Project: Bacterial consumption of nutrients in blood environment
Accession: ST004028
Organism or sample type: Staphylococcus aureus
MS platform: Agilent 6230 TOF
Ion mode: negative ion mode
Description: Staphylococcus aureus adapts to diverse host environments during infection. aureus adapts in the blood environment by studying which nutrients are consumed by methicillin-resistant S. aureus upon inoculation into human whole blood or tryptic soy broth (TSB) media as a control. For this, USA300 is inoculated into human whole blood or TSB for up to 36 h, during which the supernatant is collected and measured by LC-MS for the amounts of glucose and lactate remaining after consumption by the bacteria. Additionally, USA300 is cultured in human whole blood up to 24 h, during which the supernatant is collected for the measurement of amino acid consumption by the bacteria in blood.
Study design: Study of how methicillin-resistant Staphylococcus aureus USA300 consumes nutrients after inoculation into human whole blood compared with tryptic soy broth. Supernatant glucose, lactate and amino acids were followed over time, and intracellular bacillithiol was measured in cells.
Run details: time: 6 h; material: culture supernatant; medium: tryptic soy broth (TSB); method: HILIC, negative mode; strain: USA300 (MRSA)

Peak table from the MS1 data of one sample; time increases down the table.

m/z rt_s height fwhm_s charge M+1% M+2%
138.859 654 5.9e3 41 - - -
720.301 655 1.4e4 10 1 38 -
840.389 656 2.6e4 6 1 39 18
774.242 656 1.0e4 7 1 33 41
696.228 656 9.0e3 4 - - -
638.268 657 4.6e4 7 1 35 42
818.407 657 4.4e4 5 1 48 17
648.296 657 3.5e4 7 1 36 -
706.255 657 1.3e4 6 1 35 54
716.283 657 1.3e4 6 - - -
678.276 657 1.2e4 7 1 37 -
670.278 657 1.0e4 7 1 45 -
784.270 657 8.6e3 7 - - -
1183.608 657 8.0e3 5 1 72 -
697.240 657 7.8e3 8 - - -
898.345 657 7.6e3 6 - - -
764.214 657 6.2e3 5 - - -
717.298 657 5.8e3 6 - - -
351.083 658 7.1e3 30 - - -
291.121 659 2.2e4 6 - - -
493.242 659 1.0e4 7 - - -
238.984 659 8.3e3 36 - - -
686.260 659 7.5e3 9 - - -
634.353 659 5.8e3 6 - - -
369.137 660 2.0e4 6 - - -
323.072 660 8.2e3 54 - - -
571.130 660 7.6e3 6 - - -
756.267 660 5.9e3 10 - - -
422.168 661 1.4e4 22 1 37 40
500.184 661 1.2e4 12 1 35 -
1037.991 661 6.7e3 105 - - -
215.031 661 6.1e3 55 - - -
374.068 662 3.1e4 26 - - -
499.171 662 9.9e3 63 - - -
499.010 662 9.7e3 98 - - -
509.040 662 8.5e3 37 - - -
374.906 662 7.4e3 39 - - -
270.956 662 6.3e3 10 - - -
153.972 662 6.2e3 28 - - -
104.953 663 2.7e4 92 - - -
154.973 663 1.5e4 27 - - -
204.969 663 1.3e4 87 - - -
431.024 663 1.2e4 99 - - -
136.981 663 6.0e3 8 - - -
651.345 664 1.8e4 7 1 35 -
441.053 664 1.4e4 103 1 22 -
316.947 664 9.2e3 95 - - -
566.998 664 6.8e3 26 - - -
335.061 665 1.9e4 76 - - -
363.036 665 1.7e4 100 - - -
306.918 665 9.2e3 89 - - -
103.975 665 6.7e3 27 - - -
306.081 666 9.9e3 23 - - -
420.996 666 6.7e3 74 - - -
365.034 666 6.6e3 11 - - -
92.927 667 2.6e4 84 - - -
130.956 667 1.9e4 75 - - -
307.076 667 7.8e3 27 - - -
232.934 667 7.6e3 82 - - -
136.988 667 5.7e3 9 - - -
238.930 668 1.2e4 28 - - -
298.050 668 6.8e3 54 - - -
136.863 669 3.2e4 24 - - -
375.065 669 1.6e4 28 - - -
550.262 669 1.5e4 5 - - -
629.260 669 1.4e4 7 - - -
351.096 669 9.6e3 6 - - -
121.943 669 8.3e3 36 - - -
651.239 669 7.8e3 6 - - -
111.855 669 7.2e3 7 - - -
63.982 669 6.4e3 47 - - -
357.041 670 1.5e4 66 - - -
667.340 670 1.1e4 6 1 46 -
547.119 670 7.0e3 4 - - -
228.901 670 5.9e3 29 - - -
172.940 671 3.6e4 26 - - -
140.985 671 3.1e4 105 - - -
98.957 671 8.9e3 63 - - -
126.954 671 8.2e3 25 - - -
324.069 671 5.9e3 13 - - -
164.946 672 2.7e4 64 - - -
119.946 672 2.2e4 26 - - -
498.174 672 1.5e4 81 - - -
343.161 672 6.7e3 7 - - -
342.163 673 4.9e4 6 - - -
264.147 673 4.5e4 5 - - -
266.144 673 1.6e4 6 - - -
466.268 673 9.8e3 5 - - -
270.954 673 5.7e3 77 - - -
296.052 674 1.5e4 32 - - -
744.337 674 6.4e3 7 - - -
397.083 676 1.2e4 4 - - -
245.124 676 1.1e4 4 - - -
281.102 676 7.3e3 6 - - -
319.065 676 7.3e3 7 - - -
463.197 677 9.4e3 6 - - -
290.109 678 2.0e4 5 - - -
228.116 678 1.3e4 5 - - -
293.101 679 3.0e4 7 - - -
337.107 679 2.0e4 4 - - -
301.130 679 2.0e4 8 - - -
353.101 679 2.0e4 5 - - -
316.114 679 2.0e4 8 - - -
415.124 679 1.7e4 3 - - -
371.122 679 1.4e4 8 - - -
352.092 679 1.4e4 5 - - -
335.152 679 8.5e3 13 - - -
539.229 679 8.5e3 3 - - -
339.105 679 8.4e3 4 - - -
354.097 679 7.3e3 5 - - -
355.099 679 7.3e3 4 - - -
430.110 679 6.3e3 5 - - -
257.124 680 1.8e4 9 - - -
501.246 680 1.4e4 5 - - -
431.118 680 9.7e3 6 - - -
260.124 680 8.3e3 7 - - -
212.020 680 7.5e3 12 - - -
629.308 681 4.1e4 4 1 37 -
373.207 681 3.0e4 4 - - -
375.151 681 2.9e4 5 - - -
566.278 681 1.9e4 5 - - -
591.287 681 1.3e4 8 1 53 -
330.141 681 1.2e4 4 - - -
590.335 681 1.1e4 5 - - -
847.422 681 9.3e3 3 - - -
721.397 681 8.9e3 4 - - -
402.192 681 8.2e3 11 - - -
430.221 681 7.7e3 5 - - -
925.515 681 6.7e3 4 - - -
399.099 681 6.6e3 6 - - -
738.392 681 6.4e3 4 - - -
737.389 681 6.3e3 4 - - -
515.264 681 6.0e3 5 - - -
710.334 681 5.8e3 4 - - -
516.254 681 5.7e3 4 - - -
453.210 682 4.7e4 5 1 27 -
396.188 682 2.5e4 5 - - -
535.298 682 1.9e4 3 - - -
705.372 682 1.6e4 6 - - -
803.420 682 1.4e4 4 - - -
359.193 682 9.5e3 6 - - -
218.059 682 7.0e3 5 - - -
673.401 683 3.0e4 4 - - -
485.228 683 2.4e4 6 - - -
380.228 683 2.4e4 5 - - -
684.382 683 2.2e4 5 1 43 20
512.317 683 1.9e4 5 - - -
471.241 683 1.9e4 4 - - -
526.332 683 1.3e4 4 - - -
546.249 683 1.1e4 9 1 33 -
407.235 683 9.3e3 6 - - -
894.464 683 7.3e3 6 - - -
502.284 684 3.8e4 7 - - -
746.355 684 3.4e4 7 1 46 18
350.154 684 2.6e4 9 1 18 -
920.465 684 2.0e4 6 1 47 -
922.553 684 2.0e4 5 1 54 -
553.369 684 2.0e4 4 - - -
748.443 684 1.9e4 5 1 56 -
812.432 684 1.8e4 7 1 40 -
357.249 684 1.5e4 10 - - -
720.357 684 1.3e4 7 - - -
770.427 684 1.1e4 6 - - -
642.327 684 1.0e4 5 - - -
768.336 684 9.4e3 8 - - -
798.375 684 8.0e3 4 - - -
751.388 684 7.2e3 5 1 68 -
942.448 684 6.3e3 5 1 72 -
1116.557 684 6.2e3 5 1 62 -
676.392 685 3.1e4 7 1 32 -
1096.668 685 2.4e4 4 1 65 -
640.401 685 1.4e4 8 - - -
367.123 685 1.2e4 6 - - -
331.113 686 4.8e4 8 1 18 -
366.212 686 3.5e4 8 1 22 -
675.382 686 1.9e4 10 - - -
731.414 686 1.6e4 9 1 43 47
698.376 686 1.1e4 7 1 37 -
753.397 686 6.7e3 8 - - -
584.324 686 5.8e3 6 - - -
369.196 687 4.9e4 8 1 20 -
290.035 687 4.6e4 7 1 13 -
695.437 687 4.2e4 7 1 36 10
520.287 687 4.1e4 6 - - -
543.308 687 2.7e4 7 1 34 -
219.108 687 2.1e4 9 - - -
222.048 687 2.0e4 12 - - -
717.419 687 1.4e4 6 1 33 -
414.143 687 1.4e4 12 - - -
239.037 687 7.6e3 5 - - -
209.079 688 5.0e4 10 1 13 35
383.191 688 4.3e4 10 - - -
585.314 688 1.7e4 8 - - -
385.188 688 1.6e4 9 - - -
579.287 688 1.4e4 8 1 35 46
565.294 688 1.3e4 8 - - -
231.062 688 9.4e3 11 - - -
317.144 688 6.6e3 6 - - -
718.306 688 6.6e3 4 - - -
739.402 688 6.3e3 7 - - -
